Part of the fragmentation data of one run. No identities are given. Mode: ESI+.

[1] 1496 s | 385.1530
(91.0421, 25),
(148.9970, 24),
(161.9060, 20),
(167.1220, 19),
(221.1260, 33),
(225.0620, 46),
(227.0890, 100),
(239.1870, 28),
(241.0300, 41),
(297.0381, 17),
(298.0640, 28),
(331.2550, 21),
(358.8701, 20),
(369.3450, 18)

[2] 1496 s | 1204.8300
(86.0210, 34),
(95.0281, 23),
(184.0980, 56),
(198.1520, 24),
(336.1510, 28),
(364.8151, 17),
(465.0970, 21),
(502.3120, 100),
(504.3391, 41),
(527.4601, 32),
(555.8600, 17),
(623.4131, 29),
(764.4171, 31),
(913.7531, 20)

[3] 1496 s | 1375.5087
(574.8590, 26),
(575.9880, 15),
(588.8220, 17),
(589.9550, 38),
(605.8950, 15),
(616.6920, 21),
(617.0381, 43),
(617.9130, 91),
(647.8970, 13),
(648.9951, 38),
(649.9380, 35),
(676.0480, 100),
(677.0720, 85),
(691.1450, 16)

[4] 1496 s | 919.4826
(87.0891, 25),
(183.9750, 60),
(209.0310, 41),
(212.9471, 22),
(221.2181, 26),
(283.1440, 29),
(335.0750, 24),
(341.1540, 28),
(373.0510, 26),
(391.0800, 25),
(417.2870, 39),
(603.5361, 100),
(677.7840, 39),
(874.4250, 27)

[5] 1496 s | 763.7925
(120.9570, 3),
(124.9130, 4),
(163.9021, 7),
(184.0040, 100),
(185.0520, 56),
(185.9841, 63),
(187.1040, 22),
(188.0340, 6),
(600.4850, 3),
(622.5720, 28),
(720.5190, 7)

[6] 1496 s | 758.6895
(86.8980, 85),
(98.0150, 42),
(105.0850, 28),
(105.9240, 12),
(106.8630, 23),
(182.8450, 45),
(185.9670, 8),
(419.3270, 5),
(443.2711, 5),
(478.3960, 41),
(496.4280, 100),
(502.3690, 41),
(520.4061, 12),
(575.5650, 44)

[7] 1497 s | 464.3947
(73.0390, 18),
(74.0541, 15),
(91.0950, 12),
(148.9220, 10),
(171.1241, 12),
(181.0301, 13),
(199.1331, 37),
(343.0810, 17),
(359.0680, 21),
(360.1681, 10),
(361.0060, 100),
(430.9700, 26),
(431.3490, 9),
(435.2580, 30)

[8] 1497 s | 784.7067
(86.9500, 35),
(183.9390, 100),
(185.9880, 4),
(502.3500, 5),
(504.4240, 5),
(520.3621, 2),
(522.4140, 9),
(601.6210, 5)

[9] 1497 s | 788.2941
(86.0930, 8),
(87.0690, 2),
(95.1010, 2),
(125.0640, 2),
(184.0621, 100),
(185.1160, 36),
(186.0791, 37),
(187.0600, 9),
(267.2791, 4),
(310.2270, 5),
(478.3420, 3),
(502.4550, 4),
(647.5660, 4),
(729.4770, 2)

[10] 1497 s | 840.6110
(86.0490, 13),
(146.8530, 2),
(184.0600, 100),
(267.9741, 4),
(345.0391, 5),
(363.1840, 5),
(419.2270, 4),
(478.3600, 13),
(490.2590, 4),
(502.4541, 5),
(510.3311, 2),
(635.4161, 3),
(657.5270, 14),
(781.5060, 14)

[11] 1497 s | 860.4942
(124.9250, 7),
(184.0820, 100),
(185.0650, 17),
(241.9451, 8),
(242.9281, 6),
(286.1220, 7),
(286.9991, 11),
(443.1010, 2),
(478.4020, 14),
(497.2700, 3),
(502.3800, 27),
(503.2990, 7),
(553.2770, 3),
(815.5460, 10)

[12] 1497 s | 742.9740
(86.0770, 4),
(97.1290, 3),
(184.0681, 100),
(185.0591, 11),
(240.1660, 3),
(287.2790, 5),
(412.6940, 8),
(454.7021, 3),
(468.7541, 3),
(496.9100, 9),
(511.8910, 11),
(538.6390, 3),
(538.9821, 12),
(620.8771, 18)

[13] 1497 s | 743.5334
(81.0710, 3),
(86.1191, 5),
(95.0991, 2),
(184.0500, 100),
(185.0540, 14),
(286.2191, 4),
(313.3060, 9),
(314.2791, 14),
(315.3470, 10),
(316.3511, 4),
(571.5290, 7),
(600.5580, 12),
(601.5370, 8),
(602.5690, 51)

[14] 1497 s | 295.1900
(57.0441, 10),
(73.0171, 23),
(91.0591, 20),
(221.1300, 4),
(225.0060, 100),
(227.0430, 17),
(228.9830, 2),
(277.3040, 2)

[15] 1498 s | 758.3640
(71.8910, 3),
(98.9310, 18),
(119.1190, 3),
(119.9130, 6),
(125.8960, 84),
(185.9330, 11),
(313.3570, 7),
(443.2610, 4),
(478.4090, 45),
(495.8600, 3),
(496.3790, 100),
(502.3480, 44),
(520.4250, 12),
(575.5600, 46)

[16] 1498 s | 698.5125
(94.9930, 9),
(149.0491, 18),
(166.9520, 12),
(221.0450, 29),
(225.0280, 40),
(238.9910, 49),
(264.2740, 9),
(295.1251, 24),
(299.0970, 23),
(335.3190, 100),
(337.2980, 19),
(364.3130, 21),
(369.0690, 17),
(557.5970, 32)

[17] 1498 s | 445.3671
(57.0140, 8),
(72.9450, 24),
(91.1160, 24),
(139.1160, 17),
(149.0510, 19),
(167.0171, 18),
(185.0901, 24),
(186.1010, 14),
(203.0551, 80),
(204.1030, 55),
(225.0491, 10),
(324.9960, 9),
(341.0930, 15),
(358.9651, 100)

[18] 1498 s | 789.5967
(86.1210, 11),
(125.0850, 4),
(146.9490, 4),
(163.9760, 6),
(184.0630, 100),
(185.0240, 38),
(186.0730, 43),
(187.0061, 12),
(188.2100, 6),
(311.1641, 4),
(626.5010, 5),
(648.5330, 15),
(730.5940, 3),
(789.5950, 14)

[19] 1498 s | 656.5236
(81.0531, 55),
(95.0610, 39),
(97.1051, 20),
(106.9731, 22),
(109.0250, 20),
(121.0541, 19),
(133.1301, 27),
(202.2390, 20),
(285.0651, 22),
(335.2440, 34),
(336.2650, 100),
(337.2510, 51),
(338.2560, 72),
(468.2401, 22)

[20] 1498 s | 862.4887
(86.0790, 27),
(184.1960, 100),
(184.9450, 12),
(243.9940, 18),
(264.2801, 52),
(287.0140, 14),
(287.9540, 22),
(478.3610, 26),
(479.3030, 10),
(498.3070, 11),
(502.4190, 44),
(503.3210, 18),
(520.5421, 16),
(816.6021, 10)

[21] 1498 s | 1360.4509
(521.8680, 47),
(532.8550, 60),
(546.8720, 84),
(574.8260, 64),
(575.4830, 51),
(588.9510, 46),
(589.9401, 65),
(591.8491, 46),
(615.8751, 58),
(616.8680, 81),
(648.7790, 47),
(675.9800, 45),
(698.9560, 68),
(786.0751, 100)

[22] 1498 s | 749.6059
(81.0530, 6),
(131.1451, 4),
(146.9490, 14),
(184.0630, 58),
(185.0570, 13),
(186.0101, 9),
(286.2510, 37),
(359.3430, 8),
(360.2530, 18),
(362.2750, 5),
(390.2490, 9),
(391.2310, 5),
(625.5740, 14),
(732.2810, 100)

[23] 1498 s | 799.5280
(86.0371, 8),
(104.0510, 2),
(124.8610, 3),
(184.0940, 100),
(185.0950, 37),
(186.0311, 24),
(187.1150, 2),
(502.5420, 3)

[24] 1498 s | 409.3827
(56.9980, 35),
(69.0301, 94),
(71.0981, 50),
(81.0851, 92),
(95.0930, 100),
(109.0550, 97),
(121.1300, 64),
(123.1271, 94),
(133.1500, 32),
(162.9600, 44),
(229.0830, 92),
(231.2911, 34),
(271.0421, 63),
(353.2161, 39)

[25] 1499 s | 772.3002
(69.0100, 13),
(71.0200, 6),
(73.9550, 6),
(83.0681, 15),
(85.0790, 5),
(97.1060, 14),
(184.0950, 58),
(198.0840, 13),
(239.1020, 6),
(268.2841, 100),
(490.1110, 74),
(534.0311, 17),
(648.5860, 16),
(728.3521, 40)

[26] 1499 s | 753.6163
(125.0691, 2),
(184.0760, 100),
(185.0150, 18),
(186.0771, 7),
(570.6590, 37)

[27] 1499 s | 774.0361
(68.9620, 15),
(184.0571, 100),
(221.0680, 21),
(239.0380, 38),
(268.2401, 22),
(269.0970, 26),
(270.3191, 26),
(314.2870, 28),
(354.7930, 17),
(507.9400, 18),
(508.5791, 25),
(576.9380, 16),
(713.9020, 20),
(730.3820, 25)

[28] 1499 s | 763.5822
(86.1120, 6),
(87.0740, 3),
(120.9331, 9),
(124.9510, 4),
(163.9700, 16),
(184.0880, 100),
(185.0641, 52),
(186.0350, 56),
(187.1280, 21),
(188.0670, 6),
(313.3060, 4),
(600.5270, 7),
(622.5610, 67),
(720.4941, 11)

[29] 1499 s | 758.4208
(98.0920, 4),
(99.9900, 5),
(105.0720, 5),
(125.8310, 4),
(127.9390, 3),
(182.9750, 7),
(183.8160, 100),
(184.2000, 41),
(478.4110, 5),
(496.4080, 12),
(502.4020, 5),
(575.5860, 5)

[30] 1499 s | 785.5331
(185.0150, 100),
(185.9620, 39)

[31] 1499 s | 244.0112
(54.9651, 54),
(69.0361, 3),
(72.9830, 22),
(83.0530, 100),
(121.1491, 4),
(129.9800, 5),
(157.9660, 4),
(159.9230, 18),
(162.1411, 5),
(170.0301, 4),
(188.0030, 6),
(191.1230, 5),
(216.1270, 8),
(226.2160, 5)

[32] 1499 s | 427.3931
(57.0171, 9),
(71.0611, 15),
(81.1070, 4),
(111.1301, 2),
(121.1411, 13),
(139.1221, 33),
(149.0750, 4),
(157.0271, 2),
(167.1040, 2),
(185.1060, 30),
(203.0551, 100),
(203.9940, 2)

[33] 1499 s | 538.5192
(149.0020, 3),
(252.2381, 12),
(256.2900, 3),
(264.2940, 100),
(282.2940, 19),
(299.0120, 2),
(300.2421, 3),
(300.9480, 4),
(384.7691, 3),
(412.7780, 4),
(416.9020, 5),
(502.5551, 4),
(520.4960, 11),
(520.9401, 5)

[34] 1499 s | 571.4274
(71.0110, 11),
(81.0500, 10),
(83.0800, 9),
(85.1040, 8),
(86.1080, 6),
(95.1131, 15),
(184.0090, 9),
(272.3190, 7),
(404.1691, 11),
(459.3760, 28),
(459.7580, 11),
(460.3730, 100),
(515.3450, 7),
(516.4070, 80)

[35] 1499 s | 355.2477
(56.9891, 23),
(71.0440, 6),
(73.0460, 76),
(95.0431, 6),
(109.0970, 6),
(111.1220, 7),
(123.0790, 8),
(193.1091, 6),
(221.0830, 5),
(249.1610, 18),
(267.1150, 11),
(268.9041, 19),
(277.0381, 8),
(284.9940, 100)

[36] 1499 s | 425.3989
(56.9881, 17),
(66.9601, 99),
(70.9920, 20),
(80.9860, 9),
(83.0700, 5),
(85.0400, 61),
(95.1141, 35),
(99.0570, 8),
(113.0840, 100),
(127.0731, 7),
(131.1470, 10),
(155.0870, 6),
(355.7990, 7),
(369.2231, 6)

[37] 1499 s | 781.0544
(86.0731, 19),
(146.9010, 47),
(148.0110, 3),
(184.1520, 42),
(185.1020, 4),
(466.2190, 4),
(575.4561, 8),
(576.5530, 26),
(597.4221, 15),
(597.8181, 3),
(598.5361, 100),
(599.2341, 3),
(721.5450, 13),
(722.5781, 43)

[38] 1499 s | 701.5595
(86.1120, 4),
(184.0410, 100),
(185.0280, 14),
(264.3240, 25),
(265.2850, 34),
(266.2791, 14),
(283.2100, 3),
(504.5100, 4),
(521.4711, 3),
(522.5330, 11),
(578.5850, 3),
(684.6510, 6)

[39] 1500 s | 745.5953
(86.0861, 2),
(146.9160, 16),
(184.0580, 100),
(185.0040, 19),
(599.5161, 3),
(621.5551, 42)

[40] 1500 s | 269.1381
(54.9451, 45),
(55.8990, 11),
(56.9251, 29),
(58.0000, 4),
(71.0320, 17),
(81.0520, 4),
(83.0290, 6),
(95.0460, 5),
(99.0250, 100),
(100.0120, 54),
(103.0781, 4),
(109.0260, 9),
(112.0591, 4),
(158.1420, 17)

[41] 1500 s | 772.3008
(69.0040, 18),
(73.9410, 12),
(83.0851, 18),
(147.0140, 13),
(184.0750, 87),
(185.0510, 19),
(198.1181, 31),
(268.3221, 54),
(269.2830, 100),
(490.0470, 67),
(491.0060, 35),
(534.0060, 17),
(649.5291, 30),
(729.2670, 66)

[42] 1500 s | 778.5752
(71.0660, 2),
(95.0820, 2),
(146.9901, 47),
(184.1131, 42),
(465.3130, 4),
(575.6160, 32),
(597.5360, 100),
(721.5550, 43)

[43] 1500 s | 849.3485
(86.0960, 40),
(147.0510, 12),
(184.0420, 100),
(184.9671, 18),
(280.9770, 13),
(489.8690, 20),
(490.3430, 14),
(534.0130, 12),
(598.6290, 28),
(666.5010, 79),
(722.5150, 29),
(772.2440, 37),
(781.6440, 26),
(790.4410, 46)

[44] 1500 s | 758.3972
(97.9200, 3),
(183.8530, 100),
(478.4171, 3),
(496.4130, 7),
(502.3850, 3),
(575.6021, 3)

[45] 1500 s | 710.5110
(81.0100, 14),
(97.1001, 8),
(107.0760, 9),
(121.0770, 10),
(123.1060, 9),
(129.0311, 9),
(133.1401, 10),
(184.1271, 11),
(202.0101, 9),
(203.1661, 16),
(350.2590, 47),
(361.2841, 100),
(639.3271, 13),
(710.5100, 9)

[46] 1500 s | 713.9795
(356.0250, 24),
(371.8411, 21),
(382.6910, 19),
(383.7141, 34),
(384.1471, 20),
(424.9301, 17),
(425.8980, 85),
(440.7490, 28),
(467.9110, 61),
(509.9150, 100),
(513.8450, 34),
(577.8540, 61),
(604.8231, 25),
(605.2610, 28)

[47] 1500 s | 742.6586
(71.0460, 3),
(81.0930, 4),
(91.0310, 4),
(95.0720, 6),
(119.0780, 4),
(184.0641, 47),
(313.3110, 21),
(314.2720, 29),
(315.2380, 14),
(570.6310, 6),
(599.6010, 8),
(600.5930, 12),
(601.1610, 5),
(601.5630, 100)

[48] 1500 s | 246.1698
(69.0310, 55),
(73.0310, 11),
(96.9610, 7),
(98.9501, 8),
(111.0820, 9),
(113.9870, 6),
(115.1510, 100),
(131.8470, 7),
(133.8320, 6),
(141.0650, 8),
(159.9190, 7),
(161.9420, 33),
(217.9081, 18),
(228.0310, 9)

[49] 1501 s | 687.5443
(85.1180, 7),
(88.9491, 5),
(100.1181, 5),
(102.0410, 100),
(184.1250, 33),
(262.3090, 4),
(298.9610, 9),
(363.2090, 21),
(397.2500, 5),
(419.2830, 7),
(475.3670, 6),
(529.5070, 12),
(547.5001, 10),
(629.6880, 4)

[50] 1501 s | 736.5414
(91.0880, 4),
(92.9160, 3),
(95.0601, 4),
(99.9741, 3),
(119.1191, 3),
(135.1730, 3),
(176.9811, 4),
(184.0690, 100),
(185.1200, 16),
(186.1820, 12),
(350.1671, 12),
(361.3061, 3),
(387.2640, 54),
(393.9780, 3)

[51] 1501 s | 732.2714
(86.0591, 6),
(184.0600, 100),
(185.0800, 39),
(186.0500, 26),
(187.1051, 2)

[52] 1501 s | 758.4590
(86.9120, 16),
(98.9010, 2),
(182.9280, 4),
(183.8270, 100),
(478.4120, 4),
(496.4140, 10),
(502.3820, 5),
(575.5811, 4)

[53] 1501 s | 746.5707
(81.1020, 8),
(105.0410, 5),
(129.0441, 5),
(146.9380, 37),
(184.0381, 100),
(185.1461, 16),
(186.0951, 9),
(292.2980, 5),
(359.2260, 19),
(361.2530, 10),
(385.3060, 7),
(390.3630, 13),
(602.5360, 20),
(624.5071, 47)

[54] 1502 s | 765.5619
(78.9380, 6),
(84.9730, 5),
(86.0870, 4),
(95.1321, 7),
(184.0730, 100),
(185.0511, 17),
(194.9050, 6),
(283.2200, 5),
(582.5120, 6),
(623.5270, 7),
(624.1870, 11),
(624.5651, 87),
(624.9351, 12),
(706.5290, 7)

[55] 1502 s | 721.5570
(66.9580, 2),
(80.9440, 3),
(83.0560, 2),
(95.0230, 5),
(123.0280, 2),
(146.9581, 67),
(184.0641, 39),
(185.1540, 8),
(465.2291, 3),
(575.6290, 32),
(597.5361, 100)

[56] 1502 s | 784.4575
(95.9131, 2),
(183.8830, 100),
(184.1990, 50),
(502.4030, 6),
(504.4200, 6),
(522.4080, 12),
(601.6331, 5)

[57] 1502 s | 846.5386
(86.0900, 35),
(87.0290, 7),
(148.9240, 7),
(162.9370, 22),
(184.0750, 100),
(185.0181, 21),
(221.0950, 7),
(570.5771, 11),
(626.7040, 8),
(663.4260, 10),
(664.3680, 48),
(664.8710, 14),
(787.5140, 10),
(788.4141, 35)

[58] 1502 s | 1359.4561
(532.9691, 25),
(546.8620, 53),
(547.9600, 27),
(574.7770, 25),
(575.6891, 63),
(588.9580, 100),
(590.0200, 40),
(606.9550, 35),
(617.8361, 48),
(633.9010, 54),
(649.1301, 27),
(676.0660, 35),
(691.8320, 26),
(696.6390, 47)

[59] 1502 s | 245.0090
(54.9990, 100),
(57.0080, 28),
(80.9980, 27),
(83.0270, 66),
(84.0950, 42),
(99.0100, 76),
(118.9601, 27),
(121.1520, 26),
(144.8750, 56),
(160.8760, 71),
(162.8530, 40),
(163.1781, 22),
(216.7620, 24),
(217.0960, 26)

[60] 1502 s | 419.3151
(57.0170, 55),
(70.9520, 80),
(85.0450, 32),
(86.0100, 19),
(97.0010, 21),
(148.8940, 43),
(149.9551, 40),
(150.9311, 31),
(171.0480, 100),
(253.0951, 19),
(308.3430, 26),
(309.1220, 68),
(364.1561, 31),
(365.1901, 66)

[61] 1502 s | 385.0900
(73.0161, 14),
(90.9900, 13),
(99.0610, 20),
(102.0620, 8),
(148.9940, 18),
(167.0040, 17),
(221.0981, 34),
(225.0211, 100),
(226.9800, 13),
(239.0880, 40),
(295.1031, 10),
(299.0211, 17),
(313.0710, 4),
(356.7050, 42)

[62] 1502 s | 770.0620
(81.0581, 2),
(86.0961, 3),
(124.9770, 3),
(146.9371, 4),
(184.1160, 100),
(184.9460, 6),
(310.2490, 12),
(314.2371, 12),
(513.7810, 2),
(562.6810, 2),
(576.4730, 3),
(587.2700, 2),
(722.4380, 8)

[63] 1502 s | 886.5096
(86.0800, 47),
(104.1311, 23),
(163.0180, 10),
(184.0520, 91),
(242.0240, 60),
(259.9630, 10),
(282.1081, 10),
(283.0100, 41),
(285.9160, 54),
(443.2981, 11),
(463.3000, 11),
(502.3581, 100),
(504.3160, 74),
(604.5530, 20)

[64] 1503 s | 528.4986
(71.0351, 3),
(86.0630, 4),
(89.0650, 4),
(102.1070, 100),
(104.1130, 28),
(111.0900, 4),
(121.0790, 3),
(133.1030, 3),
(184.0551, 27),
(264.3291, 7),
(313.1691, 3),
(469.3270, 5),
(472.3290, 12),
(510.3260, 8)

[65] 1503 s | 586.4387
(95.0400, 4),
(109.0520, 4),
(270.1490, 3),
(281.9920, 3),
(291.7491, 3),
(333.2520, 4),
(418.1350, 5),
(418.4760, 7),
(439.2820, 6),
(473.2740, 3),
(474.3311, 100),
(513.2770, 3),
(530.4470, 76),
(568.3461, 4)

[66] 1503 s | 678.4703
(86.0610, 3),
(89.0030, 4),
(132.9611, 4),
(184.0630, 100),
(185.0290, 8),
(186.0840, 4),
(262.0970, 2),
(291.1301, 3),
(425.9520, 3),
(482.9120, 2),
(605.2730, 4),
(622.4431, 2),
(661.3721, 12)

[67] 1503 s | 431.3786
(57.0120, 12),
(70.9941, 18),
(85.0711, 13),
(133.0290, 13),
(148.9790, 12),
(164.9951, 43),
(166.0650, 15),
(167.0181, 100),
(179.1010, 11),
(193.0480, 19),
(203.0871, 12),
(207.1300, 14),
(318.9951, 16),
(361.0681, 22)

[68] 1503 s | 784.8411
(86.8820, 100),
(97.9720, 9),
(98.8680, 9),
(100.0390, 15),
(124.8750, 10),
(126.0310, 98),
(185.7930, 44),
(502.3250, 11),
(503.3800, 16),
(504.4330, 11),
(505.4590, 17),
(522.3961, 23),
(523.4140, 37),
(602.6071, 23)

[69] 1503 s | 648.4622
(96.9380, 2),
(184.0211, 14),
(283.1480, 4),
(386.1560, 3),
(419.4160, 3),
(469.3350, 2),
(480.3720, 8),
(535.2440, 14),
(536.3160, 100),
(536.9180, 3),
(591.2260, 7),
(591.5610, 3),
(592.0240, 3),
(592.4400, 74)

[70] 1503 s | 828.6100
(86.0760, 13),
(146.9550, 20),
(184.0681, 5),
(341.3430, 6),
(487.2401, 3),
(625.5571, 9),
(647.5460, 100),
(771.6290, 27)

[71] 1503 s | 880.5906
(81.0660, 3),
(86.0450, 6),
(104.0920, 8),
(109.0371, 3),
(146.8620, 3),
(183.8140, 4),
(184.1230, 9),
(184.8470, 2),
(306.0390, 43),
(504.3030, 3),
(575.6010, 4),
(603.6160, 100),
(697.5220, 7),
(880.5941, 11)

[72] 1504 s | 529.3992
(86.0761, 6),
(104.0551, 71),
(184.0161, 100),
(258.0130, 2),
(346.3300, 3),
(473.3940, 2),
(511.4570, 20)

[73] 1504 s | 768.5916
(86.0831, 4),
(184.1051, 100),
(185.0580, 14),
(628.6180, 10)

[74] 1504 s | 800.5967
(87.0731, 3),
(104.0940, 3),
(125.0911, 2),
(183.9600, 100),
(185.1071, 26),
(186.0690, 26),
(186.9710, 8),
(198.0730, 4),
(478.4220, 3),
(498.1461, 2),
(502.3580, 9),
(503.2980, 3),
(504.2540, 4),
(505.4110, 3)

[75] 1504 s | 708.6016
(86.0760, 5),
(184.0641, 100),
(185.0730, 43),
(186.0560, 31),
(187.0930, 6)

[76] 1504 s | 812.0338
(86.1061, 9),
(124.9601, 3),
(184.0840, 100),
(184.7770, 4),
(185.1140, 24),
(186.1280, 11),
(502.3230, 9),
(504.3521, 4)

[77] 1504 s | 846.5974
(86.0510, 14),
(162.8210, 13),
(184.0500, 100),
(185.0430, 16),
(341.3380, 8),
(505.3640, 4),
(570.5800, 18),
(663.3760, 10),
(664.3860, 33),
(664.7181, 46),
(665.0411, 5),
(748.2570, 6),
(757.5960, 6),
(788.5010, 23)

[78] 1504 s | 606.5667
(83.1190, 9),
(89.0441, 29),
(93.0790, 10),
(95.0750, 18),
(133.1040, 37),
(135.0990, 10),
(219.2060, 10),
(239.0420, 91),
(261.2300, 18),
(311.2810, 100),
(335.2710, 68),
(494.1990, 9),
(550.3940, 12),
(571.5060, 45)

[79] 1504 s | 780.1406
(86.0900, 17),
(146.9480, 41),
(184.0531, 52),
(465.2631, 4),
(575.5760, 32),
(597.5620, 100),
(721.5530, 43)

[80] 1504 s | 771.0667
(109.0490, 3),
(123.0950, 3),
(146.9480, 33),
(165.1600, 3),
(184.1071, 68),
(184.8231, 6),
(185.1870, 4),
(314.2001, 9),
(315.3430, 4),
(341.4160, 2),
(487.2090, 4),
(597.5701, 3),
(625.7090, 10),
(647.4990, 100)

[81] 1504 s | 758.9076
(183.9750, 100),
(497.3840, 2)

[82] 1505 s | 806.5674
(86.1141, 14),
(87.1150, 2),
(125.0591, 2),
(146.9570, 25),
(184.1260, 100),
(185.1140, 13),
(601.6021, 2),
(602.6080, 17),
(623.5800, 8),
(624.5470, 55),
(748.5660, 23)

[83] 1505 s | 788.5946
(87.0571, 2),
(125.0200, 2),
(184.0660, 100),
(185.0771, 45),
(186.1071, 44),
(187.0650, 11),
(647.5600, 4)

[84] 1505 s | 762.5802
(87.1140, 3),
(184.1021, 100),
(185.0450, 44),
(186.0560, 52),
(187.0291, 12),
(188.0560, 3),
(621.5150, 3)

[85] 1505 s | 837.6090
(86.0410, 8),
(125.0140, 4),
(184.0780, 100),
(185.0120, 36),
(185.9951, 18),
(187.0530, 3),
(577.5570, 2)

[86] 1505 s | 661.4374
(437.1830, 6),
(493.2730, 36),
(549.3491, 85),
(605.4000, 100)

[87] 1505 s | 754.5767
(86.0661, 4),
(184.0031, 100),
(185.0341, 16),
(569.6490, 3),
(571.4661, 2)

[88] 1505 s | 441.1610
(57.0760, 4),
(83.0420, 3),
(95.1290, 6),
(98.9680, 100),
(102.0970, 3),
(109.1120, 4),
(135.1191, 6),
(159.0220, 13),
(181.1120, 6),
(265.1960, 7),
(352.0620, 40),
(356.8750, 3),
(381.2780, 6),
(385.1880, 7)

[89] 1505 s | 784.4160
(86.9160, 17),
(97.8550, 3),
(104.8560, 2),
(127.8290, 4),
(182.9710, 8),
(183.8070, 100),
(502.4090, 5),
(504.3970, 5),
(522.3760, 11),
(601.6080, 5)

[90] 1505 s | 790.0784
(71.0691, 37),
(83.0851, 8),
(85.0450, 28),
(86.1110, 8),
(96.9760, 7),
(184.1151, 100),
(296.2560, 14),
(314.2721, 38),
(389.0000, 26),
(408.8921, 10),
(457.0360, 71),
(477.2330, 13),
(494.9590, 11),
(772.2440, 5)

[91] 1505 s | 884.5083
(86.1081, 8),
(95.0110, 5),
(104.0011, 8),
(184.0190, 22),
(267.7510, 13),
(268.8340, 5),
(282.9991, 100),
(284.9590, 15),
(478.2031, 6),
(526.4360, 11),
(533.2610, 5),
(602.5770, 7),
(603.5660, 22),
(790.4240, 6)

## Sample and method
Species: Homo sapiens
MS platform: Orbitrap Eclipse
Run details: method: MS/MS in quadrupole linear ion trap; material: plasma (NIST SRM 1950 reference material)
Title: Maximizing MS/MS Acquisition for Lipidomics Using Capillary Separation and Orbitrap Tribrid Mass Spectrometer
